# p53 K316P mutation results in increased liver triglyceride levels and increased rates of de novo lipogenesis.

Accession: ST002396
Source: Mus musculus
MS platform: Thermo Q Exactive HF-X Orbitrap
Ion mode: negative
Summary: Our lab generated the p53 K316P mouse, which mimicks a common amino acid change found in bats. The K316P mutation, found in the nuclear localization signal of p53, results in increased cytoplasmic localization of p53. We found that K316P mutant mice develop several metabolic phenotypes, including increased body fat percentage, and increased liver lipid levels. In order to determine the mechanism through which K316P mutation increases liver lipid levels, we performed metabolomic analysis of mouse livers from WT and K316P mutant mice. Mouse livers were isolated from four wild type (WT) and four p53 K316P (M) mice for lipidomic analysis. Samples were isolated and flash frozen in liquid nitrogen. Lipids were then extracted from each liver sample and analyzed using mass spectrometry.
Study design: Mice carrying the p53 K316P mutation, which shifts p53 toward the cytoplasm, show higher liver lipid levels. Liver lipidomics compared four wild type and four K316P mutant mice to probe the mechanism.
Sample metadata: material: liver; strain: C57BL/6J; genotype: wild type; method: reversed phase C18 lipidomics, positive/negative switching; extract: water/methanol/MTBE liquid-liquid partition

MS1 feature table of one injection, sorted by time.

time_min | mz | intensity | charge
11.39 | 473.283 | 2.1e5 | -
11.39 | 505.011 | 1.5e5 | -
11.39 | 464.998 | 1.3e5 | -
11.39 | 475.001 | 1.2e5 | -
11.41 | 842.631 | 8.4e5 | -
11.41 | 361.010 | 1.6e5 | -
11.41 | 343.000 | 1.4e5 | -
11.41 | 374.989 | 1.3e5 | -
11.41 | 297.244 | 1.0e5 | -
11.43 | 952.628 | 4.7e5 | -
11.43 | 736.568 | 3.2e5 | -
11.43 | 860.541 | 2.7e5 | -
11.43 | 772.642 | 1.7e5 | -
11.43 | 433.011 | 1.2e5 | -
11.43 | 363.007 | 1.1e5 | -
11.45 | 910.657 | 1.0e6 | -
11.45 | 866.630 | 8.6e5 | -
11.45 | 870.566 | 8.5e5 | 1
11.45 | 896.639 | 5.5e5 | -
11.45 | 828.530 | 3.3e5 | -
11.45 | 855.549 | 3.0e5 | -
11.45 | 832.513 | 3.0e5 | -
11.45 | 809.591 | 2.6e5 | -
11.45 | 850.635 | 2.1e5 | 1
11.45 | 830.537 | 1.5e5 | -
11.45 | 440.999 | 1.4e5 | -
11.45 | 204.989 | 1.2e5 | -
11.45 | 411.007 | 8.8e4 | -
11.48 | 677.546 | 1.1e6 | -
11.48 | 820.613 | 9.6e5 | 1
11.48 | 626.549 | 9.4e5 | 1
11.48 | 786.603 | 7.7e5 | 1
11.48 | 737.597 | 5.5e5 | 1
11.48 | 760.587 | 5.0e5 | -
11.48 | 906.547 | 3.2e5 | -
11.48 | 259.017 | 2.2e5 | -
11.48 | 331.265 | 2.1e5 | -
11.48 | 587.015 | 1.8e5 | -
11.48 | 454.995 | 1.3e5 | -
11.50 | 857.676 | 1.0e6 | 1
11.50 | 797.655 | 6.5e5 | 1
11.50 | 1577.242 | 5.6e5 | 1
11.50 | 862.612 | 4.6e5 | -
11.50 | 1569.233 | 4.5e5 | 1
11.50 | 914.552 | 4.0e5 | -
11.50 | 894.662 | 3.7e5 | -
11.50 | 709.562 | 2.3e5 | -
11.50 | 723.580 | 2.1e5 | -
11.50 | 1565.961 | 1.9e5 | -
11.50 | 375.006 | 1.5e5 | -
11.50 | 298.993 | 1.4e5 | -
11.50 | 305.003 | 1.1e5 | -
11.52 | 745.623 | 1.1e6 | 1
11.52 | 979.635 | 4.1e5 | 1
11.52 | 828.576 | 3.0e5 | -
11.52 | 917.660 | 2.2e5 | -
11.52 | 853.582 | 1.4e5 | -
11.52 | 347.013 | 1.3e5 | -
11.52 | 232.984 | 1.2e5 | -
11.52 | 488.999 | 1.1e5 | -
11.52 | 495.008 | 1.1e5 | -
11.52 | 485.004 | 1.1e5 | -
11.52 | 231.932 | 1.0e5 | -
11.52 | 340.985 | 1.0e5 | -
11.55 | 934.656 | 1.1e6 | 1
11.55 | 1173.802 | 5.7e5 | -
11.55 | 650.574 | 2.5e5 | -
11.55 | 1618.880 | 2.1e5 | 1
11.55 | 1161.738 | 2.1e5 | 1
11.55 | 1544.221 | 1.8e5 | -
11.55 | 636.595 | 1.8e5 | -
11.55 | 842.673 | 1.7e5 | -
11.55 | 322.994 | 1.2e5 | -
11.55 | 430.994 | 1.1e5 | -
11.55 | 292.984 | 1.0e5 | -
11.55 | 497.024 | 9.4e4 | -
11.57 | 886.636 | 1.0e6 | 1
11.57 | 732.593 | 8.3e5 | 1
11.57 | 808.625 | 7.2e5 | -
11.57 | 872.640 | 5.9e5 | 1
11.57 | 782.601 | 5.2e5 | -
11.57 | 953.621 | 4.4e5 | -
11.57 | 820.590 | 3.4e5 | -
11.57 | 666.606 | 3.3e5 | 1
11.57 | 1616.307 | 2.7e5 | 1
11.57 | 1213.767 | 2.3e5 | -
11.57 | 1466.908 | 1.7e5 | -
11.57 | 457.011 | 1.5e5 | -
11.57 | 843.064 | 1.4e5 | -
11.57 | 423.007 | 1.3e5 | -
11.57 | 316.984 | 1.1e5 | -
11.59 | 712.568 | 5.8e5 | 1
11.59 | 676.591 | 4.0e5 | -
11.59 | 1132.773 | 2.4e5 | -
11.59 | 842.594 | 1.9e5 | -
11.59 | 812.619 | 1.9e5 | -
11.59 | 1200.834 | 1.6e5 | -
11.59 | 401.004 | 1.6e5 | -
11.59 | 1051.078 | 1.4e5 | -
11.59 | 247.000 | 1.3e5 | -
